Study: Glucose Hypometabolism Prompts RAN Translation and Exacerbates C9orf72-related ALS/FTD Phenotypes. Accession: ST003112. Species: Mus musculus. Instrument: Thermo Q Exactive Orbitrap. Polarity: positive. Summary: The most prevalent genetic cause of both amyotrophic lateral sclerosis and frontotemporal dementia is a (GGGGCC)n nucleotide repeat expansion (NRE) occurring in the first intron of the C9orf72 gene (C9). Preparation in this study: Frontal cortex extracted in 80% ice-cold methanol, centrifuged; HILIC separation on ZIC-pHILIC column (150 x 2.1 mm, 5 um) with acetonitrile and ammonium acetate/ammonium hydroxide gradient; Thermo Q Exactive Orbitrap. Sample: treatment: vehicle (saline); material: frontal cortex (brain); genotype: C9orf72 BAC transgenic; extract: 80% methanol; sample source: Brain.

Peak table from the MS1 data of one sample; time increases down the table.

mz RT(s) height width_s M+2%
139.122 371 4.3e4 85 -
181.096 371 2.8e4 60 -
222.035 373 1.5e5 14 -
259.164 373 1.2e5 9 -
186.123 373 1.2e5 88 -
252.144 373 7.3e4 13 -
175.998 373 7.0e4 14 -
209.101 373 5.7e4 13 -
247.096 373 4.4e4 52 -
327.007 373 3.4e4 32 -
119.060 373 3.2e4 11 -
145.133 373 2.8e4 54 -
323.158 373 2.2e4 5 -
154.072 374 3.7e5 15 -
371.051 374 1.5e5 11 -
296.062 374 1.4e5 13 -
99.055 374 1.4e5 13 -
276.039 374 1.3e5 18 -
208.132 374 1.1e5 30 -
231.083 374 9.9e4 8 -
160.061 374 7.6e4 14 -
201.050 374 7.5e4 16 -
148.060 374 5.3e4 76 -
292.056 374 4.6e4 6 -
251.184 374 4.1e4 13 -
567.141 374 4.0e4 8 -
207.077 374 2.6e4 39 -
165.065 374 2.5e4 31 -
128.126 374 2.5e4 13 -
317.047 375 1.5e5 13 -
196.101 375 1.3e5 19 -
219.133 375 6.9e4 26 -
157.133 375 4.6e4 39 -
164.081 375 4.1e4 9 -
244.132 375 3.6e4 9 -
453.084 375 3.4e4 9 -
370.114 375 3.4e4 13 -
200.063 375 2.9e4 18 -
200.045 375 2.8e4 23 -
223.107 375 2.7e4 13 -
209.127 375 2.7e4 9 -
178.035 375 2.5e4 5 -
143.125 375 2.4e4 33 -
355.002 375 2.3e4 6 -
189.101 375 2.3e4 13 -
238.143 375 2.2e4 24 -
196.983 376 1.3e5 15 -
137.065 376 8.1e4 36 -
207.158 376 4.0e4 66 -
137.028 376 3.8e4 11 -
279.067 376 3.3e4 13 -
355.073 376 3.3e4 9 -
393.032 376 2.7e4 14 -
127.122 378 2.2e5 17 -
224.037 378 7.1e4 10 -
186.091 378 6.4e4 19 -
97.076 378 5.3e4 81 -
117.110 378 4.5e4 23 -
304.156 378 3.8e4 12 -
235.013 378 3.6e4 18 -
83.063 378 3.4e4 20 -
183.112 378 2.3e4 30 -
333.021 378 2.2e4 8 -
191.163 379 2.4e4 27 -
122.096 380 3.4e5 39 -
212.117 380 7.7e4 35 -
217.104 380 7.3e4 22 -
98.060 380 2.2e4 20 -
364.134 380 2.1e4 8 -
121.072 382 2.3e5 7 -
165.102 382 1.6e5 19 -
260.066 382 5.1e4 12 -
240.133 382 3.8e4 7 -
240.079 383 6.9e4 15 -
225.082 383 5.7e4 17 -
250.079 383 2.6e4 11 -
200.033 384 3.0e5 16 -
184.056 384 9.2e4 17 -
286.150 384 3.6e4 20 -
317.015 384 3.5e4 22 -
135.055 384 3.2e4 29 -
244.088 384 3.0e4 12 -
241.060 385 2.3e5 16 -
112.050 385 1.6e5 20 -
228.097 385 7.7e4 18 -
185.107 385 6.4e4 19 -
219.039 385 6.3e4 13 -
203.062 385 5.9e4 14 -
159.007 385 2.2e4 12 -
181.039 387 3.6e4 14 -
100.039 387 3.4e4 21 -
97.039 387 2.7e4 26 -
211.126 387 2.6e4 20 -
199.000 387 2.2e4 20 -
202.154 388 1.2e5 13 -
149.107 388 8.0e4 25 -
182.026 389 3.3e5 16 -
174.112 389 4.0e4 16 -
139.097 391 2.7e5 16 -
140.070 391 5.4e4 13 -
241.010 391 2.8e4 11 -
161.117 391 2.4e4 28 -
244.110 392 1.1e5 11 -
120.101 392 7.0e4 14 -
230.093 392 5.2e4 25 -
144.927 392 4.6e4 32 -
196.142 392 2.2e4 5 -
186.098 393 1.0e5 12 -
173.078 393 3.8e4 16 -
109.076 393 3.6e4 30 -
170.080 393 2.6e4 25 -
150.077 393 2.5e4 14 -
210.169 393 2.2e4 13 -
154.060 393 2.1e4 9 -
202.086 393 2.1e4 16 -
129.146 393 2.1e4 28 -
243.169 395 3.1e5 12 -
189.123 395 9.4e4 13 -
270.147 395 6.6e4 9 -
103.054 395 4.8e4 13 -
222.128 395 4.2e4 14 -
185.091 395 3.6e4 22 -
240.065 395 3.6e4 18 -
207.077 395 3.2e4 14 -
131.118 395 2.5e4 41 -
196.080 395 2.3e4 5 -
74.096 396 3.4e5 50 -
401.249 396 2.9e5 9 -
302.123 396 1.1e5 9 -
167.083 396 6.0e4 8 -
131.049 396 5.7e4 12 -
149.059 396 5.5e4 12 -
226.023 396 4.5e4 8 -
227.138 396 4.4e4 10 -
162.008 396 3.7e4 20 -
397.109 396 3.3e4 6 -
169.133 396 2.6e4 23 -
391.092 396 2.6e4 6 -
143.125 396 2.2e4 6 -
263.030 396 2.1e4 14 -
210.049 397 2.8e5 13 -
144.080 397 1.5e5 12 -
190.086 397 8.3e4 13 -
438.237 397 6.4e4 14 -
131.081 397 5.4e4 85 -
327.061 397 5.1e4 12 -
139.086 397 5.0e4 34 -
245.149 397 4.2e4 8 -
368.038 397 4.2e4 8 -
264.053 397 4.0e4 9 -
292.052 397 4.0e4 10 -
286.035 397 3.9e4 10 -
156.101 397 3.2e4 16 -
251.076 397 3.1e4 8 -
107.049 397 2.9e4 8 -
393.295 397 2.8e4 8 -
142.097 397 2.7e4 13 -
286.085 397 2.7e4 9 -
158.081 397 2.7e4 23 -
289.102 397 2.6e4 8 -
190.107 397 2.5e4 18 -
310.175 397 2.5e4 8 -
201.122 397 2.4e4 6 -
305.079 397 2.4e4 9 -
257.148 397 2.4e4 9 -
246.144 397 2.4e4 10 -
127.061 397 2.2e4 46 -
135.080 397 2.1e4 14 -
146.980 399 2.0e5 26 -
212.102 399 7.8e4 10 -
169.060 399 7.7e4 17 -
161.107 399 4.1e4 12 -
250.042 399 3.7e4 9 -
226.047 399 3.3e4 21 -
164.091 399 2.8e4 10 -
316.079 399 2.5e4 22 -
240.158 399 2.5e4 25 -
138.127 399 2.3e4 10 -
234.169 399 2.2e4 27 -
160.133 400 1.0e5 17 -
151.144 400 8.5e4 5 -
134.081 400 2.6e4 10 -
155.053 400 2.3e4 10 -
613.280 401 1.8e5 11 -
85.028 402 2.2e5 6 -
176.106 402 2.2e5 20 -
204.198 402 6.3e4 16 -
322.909 402 5.1e4 25 -
161.070 402 3.6e4 4 -
128.953 404 1.8e5 30 -
193.142 404 5.4e4 8 -
115.123 404 5.2e4 17 -
179.993 404 4.3e4 5 -
389.344 405 8.1e4 112 -
174.148 405 6.6e4 29 -
262.980 405 5.7e4 31 -
226.104 406 3.2e5 11 -
241.226 406 1.2e5 194 -
407.237 406 6.7e4 6 -
113.107 406 6.5e4 32 -
